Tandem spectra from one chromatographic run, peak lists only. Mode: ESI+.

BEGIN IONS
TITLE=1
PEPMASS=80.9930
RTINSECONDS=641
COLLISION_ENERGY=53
53.9978 41
54.0342 100
END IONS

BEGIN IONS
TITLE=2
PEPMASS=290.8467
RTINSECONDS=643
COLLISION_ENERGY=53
122.9246 100
206.8861 26
END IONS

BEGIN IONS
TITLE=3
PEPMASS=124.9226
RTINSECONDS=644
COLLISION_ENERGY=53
62.0451 50
92.0036 100
END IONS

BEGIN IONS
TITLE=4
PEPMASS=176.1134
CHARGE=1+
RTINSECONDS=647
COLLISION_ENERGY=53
57.0522 3
72.0808 3
73.0842 3
85.0744 4
98.0778 7
100.0933 3
101.0694 10
111.0812 39
114.0729 3
129.1048 100
140.0802 2
176.1137 5
END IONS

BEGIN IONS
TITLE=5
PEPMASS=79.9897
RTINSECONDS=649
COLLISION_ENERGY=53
61.0338 100
75.1645 98
END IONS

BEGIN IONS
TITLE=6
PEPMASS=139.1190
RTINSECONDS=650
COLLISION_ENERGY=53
61.0646 2
74.0867 11
92.1103 100
139.1198 3
END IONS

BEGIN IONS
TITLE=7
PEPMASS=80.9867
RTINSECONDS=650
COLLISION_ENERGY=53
53.9978 36
54.0342 100
END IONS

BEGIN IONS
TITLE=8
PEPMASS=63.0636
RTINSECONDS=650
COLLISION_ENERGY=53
52.0930 9
63.0637 100
END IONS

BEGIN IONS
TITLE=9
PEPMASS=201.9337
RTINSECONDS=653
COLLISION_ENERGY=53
53.9834 5
92.0022 8
112.1341 6
144.0811 24
201.9340 100
END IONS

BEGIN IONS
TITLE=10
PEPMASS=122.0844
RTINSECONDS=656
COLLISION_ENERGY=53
75.0757 100
105.0700 4
122.0845 18
END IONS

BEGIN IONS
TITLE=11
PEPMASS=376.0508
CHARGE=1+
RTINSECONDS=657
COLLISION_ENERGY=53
108.0115 13
126.0221 100
251.0367 36
END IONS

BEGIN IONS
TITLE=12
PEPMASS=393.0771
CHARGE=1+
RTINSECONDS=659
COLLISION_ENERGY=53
108.0114 10
126.0220 100
251.0365 46
376.0507 3
END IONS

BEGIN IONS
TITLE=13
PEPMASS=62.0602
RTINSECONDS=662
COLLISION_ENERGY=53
50.2369 1
57.6415 1
62.0603 100
END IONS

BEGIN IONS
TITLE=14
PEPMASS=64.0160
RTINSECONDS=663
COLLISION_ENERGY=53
50.0485 23
51.4384 22
60.3783 29
60.3990 21
64.0183 100
END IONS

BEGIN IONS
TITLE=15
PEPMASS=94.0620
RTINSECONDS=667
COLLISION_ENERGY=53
52.0185 52
70.8983 23
94.0621 100
END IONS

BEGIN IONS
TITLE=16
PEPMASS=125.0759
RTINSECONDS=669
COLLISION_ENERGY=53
60.0569 94
78.0672 100
89.0547 4
107.0655 27
125.0763 8
END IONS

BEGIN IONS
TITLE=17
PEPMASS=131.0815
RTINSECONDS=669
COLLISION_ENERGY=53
90.0550 100
END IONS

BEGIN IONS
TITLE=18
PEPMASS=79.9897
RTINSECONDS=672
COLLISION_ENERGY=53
60.4142 90
65.3999 100
70.0897 93
END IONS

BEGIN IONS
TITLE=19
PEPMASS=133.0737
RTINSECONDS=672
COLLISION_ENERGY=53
87.0556 2
87.0998 8
88.0588 5
90.0551 54
91.0583 100
115.0698 4
116.0542 2
END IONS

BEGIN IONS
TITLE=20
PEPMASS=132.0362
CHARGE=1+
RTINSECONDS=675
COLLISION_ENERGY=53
87.0554 5
90.0551 100
114.0663 3
END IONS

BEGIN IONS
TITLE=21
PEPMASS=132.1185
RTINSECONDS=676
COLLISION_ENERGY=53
86.0965 2
87.0554 5
90.0551 100
114.0664 3
END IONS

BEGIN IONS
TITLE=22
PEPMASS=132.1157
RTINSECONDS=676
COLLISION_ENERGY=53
87.0554 5
90.0550 100
114.0663 3
END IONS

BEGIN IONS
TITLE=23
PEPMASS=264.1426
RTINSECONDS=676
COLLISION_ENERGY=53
87.0554 2
90.0550 48
91.0583 21
132.0769 100
133.0809 74
END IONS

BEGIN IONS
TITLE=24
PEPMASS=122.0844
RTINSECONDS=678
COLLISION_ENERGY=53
75.0757 100
105.0700 3
122.0845 18
END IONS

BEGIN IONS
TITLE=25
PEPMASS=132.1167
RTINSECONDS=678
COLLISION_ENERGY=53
87.0553 5
90.0550 100
114.0662 3
END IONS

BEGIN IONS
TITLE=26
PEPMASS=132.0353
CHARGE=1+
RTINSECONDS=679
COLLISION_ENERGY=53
87.0554 4
90.0550 100
114.0662 3
END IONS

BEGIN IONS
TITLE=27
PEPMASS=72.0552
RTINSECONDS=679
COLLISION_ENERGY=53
55.0547 100
56.0498 22
56.1570 11
57.0577 71
60.9750 9
61.2946 9
65.2285 9
66.3879 9
END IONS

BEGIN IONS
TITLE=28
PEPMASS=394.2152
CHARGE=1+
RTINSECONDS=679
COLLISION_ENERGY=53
90.0550 30
132.0769 100
263.1462 16
END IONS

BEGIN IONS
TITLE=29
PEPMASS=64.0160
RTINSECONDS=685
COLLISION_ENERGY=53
51.3928 26
54.4249 26
64.0185 100
END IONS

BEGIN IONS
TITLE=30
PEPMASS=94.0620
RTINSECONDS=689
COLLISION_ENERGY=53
52.0185 100
54.6127 38
62.0956 40
75.6903 40
94.0622 80
END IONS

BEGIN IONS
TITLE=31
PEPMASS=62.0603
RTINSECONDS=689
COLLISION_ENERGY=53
55.0462 3
56.6661 3
62.0603 100
END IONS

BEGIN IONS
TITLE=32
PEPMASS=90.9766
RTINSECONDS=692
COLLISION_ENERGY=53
50.0155 20
68.0604 15
73.0842 100
END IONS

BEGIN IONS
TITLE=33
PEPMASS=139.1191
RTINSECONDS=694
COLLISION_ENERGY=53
69.0898 2
74.0867 10
92.1103 100
122.0688 4
139.1204 3
END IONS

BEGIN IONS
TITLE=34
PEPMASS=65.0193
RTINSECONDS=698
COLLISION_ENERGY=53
51.8211 88
55.9389 99
57.8092 99
58.3589 95
61.0697 100
END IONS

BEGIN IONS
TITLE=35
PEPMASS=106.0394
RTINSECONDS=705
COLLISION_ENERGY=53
60.0448 16
61.0109 17
64.0160 100
65.0132 10
65.0194 74
89.0421 35
92.0005 12
END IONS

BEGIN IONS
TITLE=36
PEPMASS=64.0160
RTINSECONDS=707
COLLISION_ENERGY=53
53.5799 76
54.4708 100
55.1063 89
END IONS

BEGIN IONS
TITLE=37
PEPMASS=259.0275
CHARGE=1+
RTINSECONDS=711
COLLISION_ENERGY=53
62.9820 4
92.0030 3
123.0071 3
173.0301 5
191.0405 100
END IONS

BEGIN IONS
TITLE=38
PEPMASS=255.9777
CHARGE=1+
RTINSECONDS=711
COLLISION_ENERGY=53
120.0033 100
END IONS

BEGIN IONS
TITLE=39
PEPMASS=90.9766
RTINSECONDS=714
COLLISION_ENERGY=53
62.9819 16
73.0842 100
END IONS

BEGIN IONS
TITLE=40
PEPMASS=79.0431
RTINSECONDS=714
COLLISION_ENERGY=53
51.2676 4
52.0186 100
79.0423 14
END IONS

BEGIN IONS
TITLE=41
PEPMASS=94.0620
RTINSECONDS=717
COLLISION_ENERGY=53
52.0186 100
53.0263 41
57.0058 39
64.8285 38
87.3695 43
END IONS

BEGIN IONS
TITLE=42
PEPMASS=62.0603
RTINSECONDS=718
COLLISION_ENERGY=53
52.3870 4
62.0603 100
END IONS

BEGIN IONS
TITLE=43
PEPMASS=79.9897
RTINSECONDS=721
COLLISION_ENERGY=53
50.4524 91
50.5178 81
53.0218 92
60.4561 79
63.8902 96
73.5203 100
END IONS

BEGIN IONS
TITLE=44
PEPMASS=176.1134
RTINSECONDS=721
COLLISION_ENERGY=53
85.0743 5
92.0039 4
98.0778 5
100.0930 4
101.0693 10
111.0810 38
129.1047 100
END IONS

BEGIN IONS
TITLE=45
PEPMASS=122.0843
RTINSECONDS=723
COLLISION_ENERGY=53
75.0757 100
105.0700 11
122.0846 18
END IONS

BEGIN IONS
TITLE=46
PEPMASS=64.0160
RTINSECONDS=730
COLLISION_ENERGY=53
51.2746 28
54.7762 29
57.3822 32
59.7327 33
64.0184 100
END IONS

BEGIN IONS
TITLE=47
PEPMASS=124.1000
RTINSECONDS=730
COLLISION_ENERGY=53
59.0680 38
61.0646 5
75.0758 5
77.0913 100
END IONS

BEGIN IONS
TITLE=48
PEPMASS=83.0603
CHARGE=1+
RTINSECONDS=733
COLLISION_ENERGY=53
52.7491 23
83.0606 100
END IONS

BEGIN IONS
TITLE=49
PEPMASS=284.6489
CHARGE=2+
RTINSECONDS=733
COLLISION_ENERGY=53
56.0499 49
61.0110 57
70.0653 30
73.7651 6
82.0525 8
83.0604 31
83.9763 6
86.0965 20
92.0024 10
93.0448 24
94.0647 6
95.0603 17
101.9107 6
104.0527 43
110.0714 100
116.0707 16
133.4399 6
141.6128 6
172.1151 7
209.1028 9
217.1373 13
233.9275 6
260.6472 9
322.1875 9
324.1655 8
437.2483 18
458.6710 7
567.0353 8
END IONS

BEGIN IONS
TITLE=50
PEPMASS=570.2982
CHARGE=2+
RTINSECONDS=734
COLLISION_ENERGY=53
81.0447 3
83.0604 21
86.0964 10
93.0449 14
95.0604 6
110.0714 64
111.0749 5
129.1020 2
147.0765 7
148.0871 2
156.0771 3
166.0605 2
190.0610 2
218.1407 2
219.1340 3
235.0835 2
322.1335 2
365.1418 3
366.1223 2
383.1504 4
497.2639 13
497.7669 2
508.7201 2
532.7830 12
570.2967 100
749.2239 2
780.3516 2
993.5024 3
END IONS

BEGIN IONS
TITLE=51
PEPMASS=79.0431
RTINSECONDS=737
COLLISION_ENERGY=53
52.0186 100
53.1572 5
55.2466 5
57.7045 5
66.1694 5
79.0419 10
END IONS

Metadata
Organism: Mus musculus
MS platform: Thermo Q Exactive Orbitrap
Treatment: vehicle (saline)
Material: duodenum intestinal content
Time: 4 h after injection
Run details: chromatography: HILIC; Merck SeQuant ZIC-HILIC (150 x 2.1 mm, 5 µm); treatment group: Vehicle
Dataset: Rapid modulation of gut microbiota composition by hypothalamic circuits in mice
